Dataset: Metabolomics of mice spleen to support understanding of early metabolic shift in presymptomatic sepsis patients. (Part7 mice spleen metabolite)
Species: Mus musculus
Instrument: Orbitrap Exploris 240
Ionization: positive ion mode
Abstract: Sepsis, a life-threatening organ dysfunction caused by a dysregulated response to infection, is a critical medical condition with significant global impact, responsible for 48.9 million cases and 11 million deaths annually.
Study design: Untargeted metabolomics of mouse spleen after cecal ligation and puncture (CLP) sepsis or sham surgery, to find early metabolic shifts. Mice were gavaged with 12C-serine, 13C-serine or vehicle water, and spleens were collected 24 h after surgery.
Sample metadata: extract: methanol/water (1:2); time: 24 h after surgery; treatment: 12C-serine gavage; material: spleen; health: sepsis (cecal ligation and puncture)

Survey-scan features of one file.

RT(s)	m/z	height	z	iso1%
439	155.107	8.8e5	-	-
439	83.086	6.0e5	-	-
439	195.099	5.8e5	-	-
439	173.117	4.3e5	-	-
439	109.101	3.7e5	-	-
439	154.123	3.2e5	-	-
439	137.096	2.6e5	-	-
440	213.160	5.0e5	-	-
440	129.091	7.7e5	-	-
441	198.149	1.1e6	-	-
442	780.400	1.1e6	-	-
442	780.200	1.0e6	-	-
442	780.000	9.6e5	-	-
442	651.367	9.5e5	3	121
442	780.603	5.2e5	-	-
442	779.799	4.4e5	-	-
442	90.977	2.7e5	-	-
442	304.894	2.4e5	-	-
442	89.071	1.5e6	-	-
442	177.127	8.4e5	-	-
442	186.149	6.3e5	-	-
442	240.157	2.9e5	-	-
443	222.146	2.0e6	-	-
443	207.159	1.5e6	-	-
443	183.138	1.1e6	-	-
443	201.148	6.2e5	-	-
443	165.127	5.2e5	-	-
443	151.096	4.7e5	-	-
444	261.127	1.5e6	-	-
444	95.085	1.2e6	-	-
444	840.141	6.0e5	-	-
445	796.642	2.2e6	-	-
445	828.307	2.1e6	-	-
445	796.604	2.1e6	-	-
445	828.509	1.6e6	-	-
445	767.248	1.4e6	-	-
445	900.247	1.2e6	-	-
445	797.297	1.2e6	-	-
445	739.848	1.2e6	-	-
445	739.776	1.2e6	-	-
